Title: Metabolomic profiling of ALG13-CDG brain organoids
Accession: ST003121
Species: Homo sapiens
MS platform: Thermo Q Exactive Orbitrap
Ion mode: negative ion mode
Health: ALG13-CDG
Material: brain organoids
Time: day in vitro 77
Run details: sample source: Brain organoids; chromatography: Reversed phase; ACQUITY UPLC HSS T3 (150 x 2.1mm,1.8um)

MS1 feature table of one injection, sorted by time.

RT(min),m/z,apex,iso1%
16.23,170.119,2.4e6,-
16.23,198.114,1.3e6,-
16.24,116.929,1.8e7,-
16.24,131.071,5.2e6,7
16.24,288.181,1.8e6,-
16.28,130.944,1.1e7,-
16.30,116.929,1.4e7,-
16.36,134.895,6.8e6,-
16.38,87.045,1.8e7,-
16.40,134.895,7.7e6,-
16.42,194.095,7.3e5,10
16.43,119.035,4.0e6,-
16.44,130.944,8.9e6,-
16.45,136.892,2.7e6,-
16.48,87.045,1.7e7,-
16.48,130.944,9.1e6,-
16.49,134.895,8.6e6,-
16.49,119.035,4.3e6,-
16.50,87.045,1.8e7,-
16.52,135.895,1.0e6,-
16.53,130.944,9.7e6,-
16.55,159.103,8.2e6,-
16.57,132.924,2.9e6,-
16.57,173.082,2.0e6,10
16.57,270.135,1.3e6,-
16.58,87.045,1.7e7,-
16.60,159.103,1.1e7,-
16.61,130.944,9.5e6,-
16.63,364.081,1.3e6,13
16.65,116.929,1.2e7,-
16.66,119.035,4.4e6,-
16.67,159.103,1.7e7,-
16.68,133.014,5.8e6,-
16.69,141.017,1.1e7,-
16.69,130.944,1.1e7,-
16.69,132.924,2.8e6,-
16.70,158.091,5.5e5,-
16.74,157.087,6.7e6,-
16.74,155.072,4.8e6,-
16.75,134.895,6.1e6,-
